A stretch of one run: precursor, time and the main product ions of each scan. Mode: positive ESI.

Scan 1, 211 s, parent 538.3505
136.076 [7]
169.135 [7]
183.150 [29]
211.145 [82]
212.148 [10]
215.139 [74]
216.146 [10]
229.155 [100]
230.158 [18]
310.215 [9]

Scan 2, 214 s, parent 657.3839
169.134 [3]
171.150 [9]
197.129 [5]
199.144 [16]
263.140 [61]
264.143 [10]
296.197 [4]
298.211 [3]
360.193 [100]
361.196 [22]

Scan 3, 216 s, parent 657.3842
171.151 [8]
195.114 [4]
197.130 [4]
199.145 [14]
263.141 [58]
264.143 [9]
296.198 [3]
360.194 [100]
361.196 [21]
362.196 [4]

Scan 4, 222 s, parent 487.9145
116.073 [85]
120.079 [30]
129.103 [64]
136.076 [37]
169.134 [33]
217.136 [44]
226.156 [100]
227.105 [55]
240.138 [41]
245.131 [45]

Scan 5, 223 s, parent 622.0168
171.077 [17]
233.166 [24]
261.160 [34]
318.177 [34]
331.954 [24]
393.971 [31]
413.977 [19]
477.988 [39]
540.006 [100]
558.019 [27]

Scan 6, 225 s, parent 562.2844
120.081 [21]
129.103 [15]
169.134 [12]
217.137 [12]
226.155 [31]
263.142 [100]
264.145 [12]
326.174 [19]
373.226 [12]
536.291 [19]

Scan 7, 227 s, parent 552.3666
183.150 [23]
184.153 [3]
211.145 [45]
212.148 [6]
229.156 [100]
230.160 [11]
306.220 [4]
324.229 [8]
342.240 [4]
421.283 [2]

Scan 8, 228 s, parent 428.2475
169.134 [28]
171.113 [20]
197.130 [41]
199.110 [44]
263.141 [40]
280.167 [20]
296.198 [46]
298.178 [100]
369.252 [17]
397.244 [58]

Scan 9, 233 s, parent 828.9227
226.122 [23]
244.132 [38]
323.175 [8]
341.184 [100]
342.189 [14]
395.231 [10]
434.205 [21]
526.273 [11]
531.257 [8]
673.341 [11]

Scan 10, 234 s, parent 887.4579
155.083 [21]
183.149 [20]
233.130 [21]
252.134 [24]
261.127 [22]
337.224 [85]
365.221 [85]
480.281 [100]
481.282 [28]
887.470 [31]

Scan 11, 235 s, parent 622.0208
171.076 [7]
289.947 [3]
331.954 [4]
393.972 [5]
455.985 [4]
475.991 [4]
477.987 [5]
540.006 [14]
558.016 [5]
622.029 [100]

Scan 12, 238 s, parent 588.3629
120.083 [16]
183.150 [31]
211.146 [48]
217.136 [51]
231.172 [17]
245.130 [100]
246.132 [13]
324.229 [26]
358.214 [40]
441.305 [11]

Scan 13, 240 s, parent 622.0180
331.955 [22]
351.203 [17]
393.972 [17]
413.976 [17]
415.974 [17]
455.985 [18]
475.995 [25]
477.988 [33]
540.006 [100]
558.016 [25]

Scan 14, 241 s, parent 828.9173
209.095 [8]
226.120 [23]
244.131 [41]
323.176 [9]
341.183 [100]
342.186 [16]
395.230 [11]
434.205 [21]
526.270 [10]
673.340 [11]

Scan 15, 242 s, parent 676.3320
209.094 [9]
217.134 [16]
226.156 [28]
229.105 [10]
245.131 [11]
263.141 [100]
264.143 [20]
326.172 [10]
376.171 [16]
389.218 [9]

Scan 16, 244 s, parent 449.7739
155.084 [11]
169.110 [24]
183.149 [12]
197.105 [25]
214.132 [25]
217.135 [15]
413.231 [30]
430.256 [100]
431.260 [26]
441.225 [11]

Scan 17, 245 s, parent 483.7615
169.134 [64]
197.130 [77]
263.141 [100]
292.133 [18]
296.199 [80]
310.142 [28]
360.194 [38]
381.214 [23]
395.266 [33]
409.210 [20]

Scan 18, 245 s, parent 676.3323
120.080 [15]
189.088 [19]
217.136 [17]
226.155 [20]
263.141 [100]
264.147 [16]
326.173 [11]
376.169 [15]
389.218 [11]
460.286 [10]

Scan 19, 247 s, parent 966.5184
263.141 [22]
310.142 [4]
360.194 [100]
361.197 [20]
381.215 [7]
409.210 [18]
410.213 [4]
480.284 [5]
508.278 [23]
509.280 [6]

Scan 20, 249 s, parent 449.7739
169.110 [24]
183.148 [15]
197.105 [25]
214.131 [34]
231.171 [10]
311.182 [10]
413.231 [24]
430.258 [100]
431.259 [32]
441.225 [16]

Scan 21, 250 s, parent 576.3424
211.146 [24]
231.173 [44]
331.194 [38]
342.205 [41]
342.708 [25]
356.204 [23]
390.732 [100]
391.234 [47]
404.730 [80]
405.229 [55]

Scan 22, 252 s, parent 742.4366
155.082 [44]
183.149 [55]
211.146 [100]
231.172 [38]
284.141 [42]
324.230 [67]
399.202 [41]
441.308 [93]
484.291 [38]
512.287 [33]

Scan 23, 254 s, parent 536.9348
120.082 [21]
129.103 [40]
136.076 [19]
169.133 [25]
217.135 [37]
226.156 [58]
240.136 [22]
245.131 [30]
263.141 [100]
389.192 [28]

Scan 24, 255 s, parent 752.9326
211.145 [5]
263.141 [58]
264.144 [9]
308.199 [4]
360.194 [100]
361.197 [24]
362.196 [3]
409.245 [4]
537.302 [3]
638.353 [5]

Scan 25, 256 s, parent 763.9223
183.150 [14]
195.112 [6]
211.145 [14]
263.141 [53]
264.144 [8]
360.194 [100]
361.198 [23]
707.399 [14]
707.901 [11]
708.404 [6]

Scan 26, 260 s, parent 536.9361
129.102 [40]
169.134 [24]
197.130 [18]
217.135 [34]
226.156 [65]
240.137 [27]
245.129 [28]
263.140 [100]
264.145 [21]
326.172 [19]

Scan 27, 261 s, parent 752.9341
197.130 [4]
211.146 [5]
263.141 [58]
264.144 [10]
308.198 [7]
360.193 [100]
361.197 [22]
409.247 [4]
638.354 [6]
751.434 [4]

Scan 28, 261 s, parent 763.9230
183.150 [9]
211.147 [19]
263.140 [54]
264.141 [10]
308.200 [8]
360.194 [100]
361.197 [26]
707.398 [17]
707.900 [11]
708.404 [8]

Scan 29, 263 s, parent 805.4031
129.101 [9]
226.157 [16]
240.135 [11]
245.130 [7]
263.141 [100]
264.143 [15]
326.175 [12]
360.196 [13]
371.176 [8]
389.187 [22]

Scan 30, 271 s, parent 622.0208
287.951 [20]
290.932 [15]
393.973 [29]
413.976 [20]
455.990 [26]
476.002 [18]
477.991 [42]
540.010 [100]
541.007 [15]
558.021 [28]

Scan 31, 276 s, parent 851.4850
169.135 [58]
183.150 [22]
211.145 [32]
231.172 [55]
338.136 [59]
409.210 [58]
437.205 [100]
438.208 [24]
441.307 [29]
550.288 [27]

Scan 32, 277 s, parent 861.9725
169.135 [93]
183.149 [26]
211.146 [41]
231.173 [56]
338.136 [61]
409.210 [59]
437.203 [100]
500.287 [31]
649.820 [30]
650.319 [26]

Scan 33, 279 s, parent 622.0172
331.953 [22]
393.970 [32]
413.978 [16]
415.975 [20]
455.986 [19]
475.995 [23]
477.990 [54]
540.008 [100]
541.015 [15]
558.020 [27]

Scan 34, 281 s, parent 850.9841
169.135 [55]
183.150 [21]
211.146 [31]
231.173 [64]
338.136 [62]
409.209 [63]
437.205 [100]
438.205 [22]
441.308 [31]
550.285 [24]

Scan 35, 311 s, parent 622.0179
331.955 [14]
351.964 [15]
393.972 [25]
413.982 [11]
415.969 [15]
455.986 [22]
475.999 [24]
477.989 [25]
540.007 [100]
558.019 [22]

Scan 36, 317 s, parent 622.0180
331.956 [18]
351.962 [16]
393.971 [21]
413.980 [20]
455.988 [21]
475.995 [21]
477.992 [38]
540.008 [100]
541.007 [13]
558.019 [25]

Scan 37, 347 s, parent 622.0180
331.956 [16]
351.961 [19]
393.974 [37]
413.979 [20]
415.971 [22]
455.988 [15]
475.992 [20]
477.991 [46]
540.007 [100]
558.016 [40]

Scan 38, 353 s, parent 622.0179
331.956 [20]
351.965 [15]
393.974 [23]
413.978 [24]
415.974 [14]
455.986 [21]
475.996 [19]
477.989 [37]
540.008 [100]
558.020 [29]

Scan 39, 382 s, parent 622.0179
331.954 [28]
393.972 [28]
413.977 [21]
415.965 [19]
455.987 [15]
475.997 [24]
477.989 [34]
540.008 [100]
541.008 [13]
558.021 [34]

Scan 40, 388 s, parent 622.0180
289.947 [12]
331.953 [16]
393.974 [24]
413.977 [17]
455.991 [27]
475.995 [24]
477.991 [36]
540.009 [100]
541.005 [13]
558.013 [31]

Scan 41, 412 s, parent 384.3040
124.113 [20]
152.107 [13]
170.118 [29]
198.114 [10]
284.261 [5]
338.307 [100]
339.310 [19]
340.309 [5]
384.309 [9]

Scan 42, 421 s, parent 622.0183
274.939 [13]
331.959 [17]
393.971 [38]
413.973 [20]
415.970 [15]
455.986 [38]
475.993 [31]
477.988 [50]
540.008 [100]
558.018 [22]

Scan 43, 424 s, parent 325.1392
167.087 [93]
177.072 [39]
178.078 [63]
179.084 [47]
194.074 [18]
195.081 [100]
205.068 [91]
206.072 [16]
223.077 [82]
233.064 [31]

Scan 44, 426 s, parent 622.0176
125.990 [12]
289.950 [15]
351.960 [13]
393.972 [18]
413.976 [18]
455.984 [12]
475.994 [19]
477.989 [36]
540.009 [100]
558.015 [16]

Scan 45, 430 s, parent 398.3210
98.059 [8]
128.068 [5]
138.128 [15]
156.067 [5]
184.133 [34]
212.131 [8]
230.143 [6]
352.323 [100]
353.324 [25]
398.327 [20]

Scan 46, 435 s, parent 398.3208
98.059 [5]
128.070 [5]
138.127 [14]
156.067 [4]
166.121 [6]
184.133 [24]
352.322 [100]
353.325 [26]
354.328 [4]
398.326 [14]

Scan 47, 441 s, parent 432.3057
172.113 [13]
200.109 [12]
201.110 [3]
218.119 [46]
219.120 [6]
246.114 [7]
386.308 [100]
387.311 [31]
388.310 [3]
432.310 [11]

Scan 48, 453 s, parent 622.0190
289.946 [14]
331.960 [16]
393.976 [30]
413.976 [25]
415.976 [17]
455.984 [20]
475.996 [20]
477.987 [35]
540.006 [100]
558.019 [25]

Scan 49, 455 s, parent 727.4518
727.467 [100]

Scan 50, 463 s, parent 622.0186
331.959 [25]
351.965 [31]
391.969 [21]
393.974 [26]
413.978 [21]
455.983 [27]
475.995 [35]
477.987 [57]
540.004 [100]
558.016 [38]

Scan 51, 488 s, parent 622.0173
393.971 [37]
413.978 [22]
415.972 [19]
455.988 [32]
475.991 [27]
477.988 [46]
540.008 [100]
558.017 [32]
619.437 [40]
620.446 [21]

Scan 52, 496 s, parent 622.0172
331.954 [24]
393.976 [30]
413.972 [38]
415.971 [20]
455.988 [19]
475.994 [27]
477.986 [37]
540.011 [100]
541.009 [20]
558.015 [31]

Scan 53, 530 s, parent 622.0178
269.935 [18]
331.953 [31]
351.963 [17]
393.969 [21]
413.976 [30]
455.990 [21]
475.997 [33]
477.988 [35]
540.006 [100]
558.014 [25]

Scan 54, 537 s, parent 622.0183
331.951 [15]
373.961 [13]
393.971 [31]
413.978 [31]
455.982 [24]
475.993 [28]
477.991 [32]
540.006 [100]
541.003 [19]
558.016 [36]

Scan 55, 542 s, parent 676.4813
109.100 [5]
237.219 [16]
268.263 [9]
280.266 [5]
299.254 [5]
535.472 [100]
536.472 [34]
537.482 [23]
538.495 [6]

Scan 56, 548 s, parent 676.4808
237.223 [14]
268.266 [6]
269.271 [4]
280.263 [7]
299.258 [6]
311.259 [5]
535.471 [100]
536.473 [56]
537.482 [24]
538.487 [5]

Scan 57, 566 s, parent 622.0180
289.947 [20]
331.960 [21]
393.971 [28]
413.974 [25]
415.969 [19]
455.984 [25]
475.992 [24]
477.988 [56]
540.006 [100]
558.013 [28]

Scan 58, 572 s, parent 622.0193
245.937 [4]
331.951 [3]
393.971 [6]
415.970 [3]
455.987 [4]
475.990 [4]
477.987 [9]
540.007 [15]
558.016 [6]
622.028 [100]

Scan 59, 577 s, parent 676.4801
219.211 [3]
225.222 [4]
237.224 [7]
268.264 [6]
280.263 [5]
299.261 [6]
311.256 [7]
535.472 [100]
536.476 [33]
537.486 [20]

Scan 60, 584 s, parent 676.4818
95.084 [5]
237.222 [9]
268.263 [10]
280.266 [6]
299.258 [7]
311.260 [5]
535.471 [100]
536.473 [33]
537.484 [21]
538.485 [5]

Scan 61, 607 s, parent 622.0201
289.950 [10]
393.973 [16]
413.974 [16]
455.982 [13]
475.995 [21]
477.991 [32]
540.005 [62]
558.014 [17]
619.098 [100]
620.097 [68]

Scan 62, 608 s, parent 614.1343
223.064 [59]
225.046 [66]
267.000 [38]
285.011 [93]
286.011 [27]
299.061 [66]
355.070 [100]
356.071 [44]
357.066 [30]
359.031 [41]

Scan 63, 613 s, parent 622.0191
331.955 [4]
351.963 [4]
393.970 [5]
413.980 [3]
455.984 [5]
476.000 [4]
477.989 [6]
540.008 [20]
558.016 [5]
622.028 [100]

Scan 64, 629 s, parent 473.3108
249.072 [22]
305.133 [56]
306.138 [10]
361.195 [100]
362.196 [28]
363.197 [4]
417.258 [12]
418.257 [5]

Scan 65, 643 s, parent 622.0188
269.936 [12]
331.958 [21]
351.965 [14]
393.971 [31]
413.974 [25]
455.986 [17]
475.994 [36]
477.990 [36]
540.005 [100]
558.013 [36]

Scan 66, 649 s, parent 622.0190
247.934 [3]
289.940 [4]
393.969 [4]
413.972 [4]
455.986 [3]
475.991 [4]
477.984 [6]
540.006 [20]
558.015 [6]
622.027 [100]

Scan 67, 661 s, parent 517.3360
251.047 [32]
252.051 [5]
307.110 [58]
308.116 [8]
363.171 [100]
364.176 [16]
365.172 [6]
515.428 [12]

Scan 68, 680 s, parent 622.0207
331.956 [6]
335.215 [21]
385.202 [7]
537.318 [5]
540.006 [12]
622.027 [100]

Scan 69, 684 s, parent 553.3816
263.200 [4]
312.175 [3]
313.183 [100]
314.185 [15]
315.180 [5]

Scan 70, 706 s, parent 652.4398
241.216 [5]
409.260 [7]
608.420 [100]
609.425 [50]
610.425 [13]
649.456 [7]

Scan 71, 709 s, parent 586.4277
306.126 [9]
362.188 [15]
363.190 [4]
418.250 [36]
419.253 [8]
474.313 [100]
475.314 [33]
476.317 [5]
530.374 [29]
531.380 [10]

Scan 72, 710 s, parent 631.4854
362.185 [11]
418.250 [26]
419.251 [7]
474.312 [100]
475.314 [33]
530.375 [87]
531.378 [33]
532.379 [6]
586.437 [29]
587.438 [13]

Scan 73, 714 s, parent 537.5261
281.296 [15]
282.281 [100]
283.284 [18]
299.305 [14]
300.308 [4]

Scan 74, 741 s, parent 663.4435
383.141 [18]
439.205 [57]
440.212 [10]
495.269 [100]
496.271 [40]
497.279 [7]
551.334 [68]
552.335 [21]
607.400 [15]
608.401 [8]

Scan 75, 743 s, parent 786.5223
123.091 [23]
124.088 [100]
125.085 [16]
439.205 [15]
495.265 [40]
496.271 [13]
551.329 [40]
552.329 [18]
607.392 [31]
608.399 [10]

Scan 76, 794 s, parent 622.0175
289.944 [15]
331.954 [20]
393.971 [39]
413.978 [17]
415.976 [19]
455.984 [20]
475.990 [19]
477.987 [36]
540.005 [100]
558.021 [32]

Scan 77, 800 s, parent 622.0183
331.952 [23]
351.958 [17]
393.972 [25]
413.975 [17]
415.971 [19]
455.986 [24]
475.995 [24]
477.988 [51]
540.005 [100]
558.017 [29]

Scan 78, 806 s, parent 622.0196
331.954 [20]
351.962 [14]
393.973 [29]
413.976 [17]
415.970 [20]
455.984 [22]
475.993 [30]
477.990 [44]
540.005 [100]
558.013 [29]

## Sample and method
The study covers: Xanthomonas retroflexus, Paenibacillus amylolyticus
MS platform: microTOF LC
Preparation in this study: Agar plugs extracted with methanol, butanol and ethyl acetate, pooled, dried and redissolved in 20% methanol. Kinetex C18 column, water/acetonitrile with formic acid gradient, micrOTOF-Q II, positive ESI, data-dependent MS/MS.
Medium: 50% tryptic soy agar
Time: 24 h
Extract: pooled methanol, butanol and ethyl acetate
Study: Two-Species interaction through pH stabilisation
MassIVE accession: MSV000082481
